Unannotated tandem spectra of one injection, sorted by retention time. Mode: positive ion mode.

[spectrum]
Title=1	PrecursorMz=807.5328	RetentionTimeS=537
489.2480	100
489.2825	7
490.2528	36
503.3606	13
505.2417	8
520.3664	8
521.3704	22
522.3732	20
559.2788	15
559.3052	16

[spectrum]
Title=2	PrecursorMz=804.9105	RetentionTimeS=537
489.2434	13
502.3544	48
503.3607	13
520.3644	100
521.3693	29

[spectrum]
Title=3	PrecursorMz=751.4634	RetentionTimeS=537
463.3289	71
470.3652	98
491.2691	42
496.3593	46
520.3544	52
523.5092	45
649.4936	100
650.5085	87
734.5958	47
739.6767	50

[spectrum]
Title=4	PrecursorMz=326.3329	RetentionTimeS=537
215.8871	8
243.8841	100
244.8875	11
245.8807	40
285.1056	7

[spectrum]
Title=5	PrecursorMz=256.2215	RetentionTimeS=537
157.1007	16
159.1158	34
171.1165	40
175.1480	100
176.1507	18
201.1637	28
215.1790	16
217.8800	14
230.2476	21
241.1920	39

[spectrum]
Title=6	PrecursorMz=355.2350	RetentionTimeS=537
354.3401	1
354.4060	1
355.1585	1
355.2813	100

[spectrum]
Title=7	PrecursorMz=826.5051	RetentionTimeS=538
421.2545	2
421.2749	9
525.2758	2
723.4998	100
724.5040	42
725.5090	10
767.5054	4
768.4805	3

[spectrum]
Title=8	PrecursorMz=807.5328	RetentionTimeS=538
489.2462	100
504.3596	25
505.2397	38
506.2494	29
521.3567	35
521.3786	63
522.3672	47
522.3880	39
543.2908	54
559.2937	32

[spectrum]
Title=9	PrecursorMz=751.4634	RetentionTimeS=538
357.1614	11
386.2913	13
470.3582	13
481.3618	12
483.4040	12
577.3948	12
649.4952	100
650.4744	19
658.4158	10
751.4584	11

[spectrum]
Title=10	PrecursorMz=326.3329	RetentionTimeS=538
215.8891	9
243.8843	100
244.8858	13
245.8800	39
246.8854	6

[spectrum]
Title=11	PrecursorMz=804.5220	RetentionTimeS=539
489.2436	7
502.3534	40
503.3569	10
505.2415	9
520.3665	100
521.3674	19

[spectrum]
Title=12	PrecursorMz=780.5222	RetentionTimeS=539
478.3572	46
496.3694	51
502.3505	27
520.3691	100
522.3790	24

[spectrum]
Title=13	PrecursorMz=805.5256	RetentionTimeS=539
489.2439	30
489.2628	13
502.3543	44
503.3731	9
505.2426	29
520.3658	100
521.3680	30
522.3811	11
543.3064	10
559.2933	9

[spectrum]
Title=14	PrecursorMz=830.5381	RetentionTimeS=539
502.3578	38
520.3643	100
521.3690	44
528.3701	50
546.3768	68
547.3897	34

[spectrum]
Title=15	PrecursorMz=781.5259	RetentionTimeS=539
478.3580	71
496.3661	85
502.3514	30
520.3676	100
522.3797	52

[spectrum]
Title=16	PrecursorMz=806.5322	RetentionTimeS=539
489.2478	100
490.2449	13
502.3563	14
503.3553	12
504.3748	16
505.2428	40
520.3658	41
521.3754	39
522.3757	19
543.2936	21

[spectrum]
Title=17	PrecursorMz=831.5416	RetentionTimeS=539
502.3676	21
520.3668	100
521.3585	18
521.3763	21
528.3680	44
529.3693	16
546.3776	43

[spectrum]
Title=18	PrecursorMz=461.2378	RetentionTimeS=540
172.1143	11
341.2144	4
383.1591	6
385.2954	11
419.2434	100
420.2386	16
420.2593	8
421.3038	4
421.3330	6
430.7892	3

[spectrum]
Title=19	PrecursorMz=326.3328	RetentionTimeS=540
215.8867	8
243.8850	100
244.8851	8
245.8766	28
245.8885	16
246.8814	7

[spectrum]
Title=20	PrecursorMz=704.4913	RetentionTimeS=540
311.2999	20
321.2513	21
325.2552	17
387.1361	25
428.3390	19
446.3508	100
476.3398	31
494.3288	18
494.3584	32
702.9631	25

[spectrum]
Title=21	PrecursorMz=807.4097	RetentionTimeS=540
489.2502	42
502.3547	27
504.3738	36
505.2433	60
520.3686	100
521.3687	27
521.3918	17
522.3743	44
522.3986	30
543.2941	28

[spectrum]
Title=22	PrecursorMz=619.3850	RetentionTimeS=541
250.2586	74
264.2771	58
309.3260	67
321.1452	62
333.2097	35
365.1720	77
451.2040	33
479.7436	33
592.8954	30
619.3863	100

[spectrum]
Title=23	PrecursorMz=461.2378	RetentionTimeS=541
161.1418	31
171.0673	32
172.1170	83
380.7187	36
383.1638	39
385.2891	53
385.3073	50
403.2810	33
405.2720	61
419.2409	100

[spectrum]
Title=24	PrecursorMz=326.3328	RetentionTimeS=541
215.8844	7
217.8874	7
243.8845	100
244.8849	12
245.8806	45
246.8825	6

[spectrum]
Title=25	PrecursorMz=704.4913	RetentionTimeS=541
428.3482	14
446.3480	71
447.3214	11
476.3387	16
494.3593	25
496.2774	19
575.4562	13
600.4666	39
661.6112	12
702.9484	100

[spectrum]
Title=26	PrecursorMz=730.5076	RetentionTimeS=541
428.3386	49
446.3481	100
447.3517	26
502.3557	53
520.3647	75

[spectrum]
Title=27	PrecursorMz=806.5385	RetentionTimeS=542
489.2494	18
502.3581	39
503.3593	21
504.3691	43
505.2441	69
520.3663	100
521.3705	35
522.3793	75
523.3871	20
543.2968	35

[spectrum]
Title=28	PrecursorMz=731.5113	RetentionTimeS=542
428.3378	42
446.3474	100
447.3519	24
502.3557	43
520.3661	70

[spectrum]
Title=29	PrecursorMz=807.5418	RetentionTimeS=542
489.2475	22
502.3600	42
503.3599	18
504.3727	52
505.2427	53
520.3635	87
521.3723	31
522.3796	100
523.3885	28
543.2980	33

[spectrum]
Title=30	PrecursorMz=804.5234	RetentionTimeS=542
489.2520	14
502.3537	47
503.3608	17
504.3692	39
505.2486	25
520.3634	100
521.3691	26
522.3802	75
523.3850	13
543.3036	10

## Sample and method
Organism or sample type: Zostera marina
Preparation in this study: Extracts dissolved in MeOH:water 1:1 at 1 mg/mL, 1 uL injected on Acquity UPLC HSS T3 C18 column, water/acetonitrile formic acid gradient, Xevo G2-XS QTOF, DDA MS/MS.
Study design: Eelgrass (Zostera marina) leaf surface and whole tissue metabolites were compared across extraction methods by LC-MS/MS to understand chemical defence against epiphytic yeasts. Surface extracts were obtained by C18 adsorption or isopropanol dipping, and whole leaf extracts by methanol extraction before and after surface removal.
Sample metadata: extract: leaf surface, isopropanol dipping; method: UPLC-QTOF DDA MS/MS, 1 uL injection; material: leaf
Dataset: Zostera 171106 CDWpeak 150-1200mz
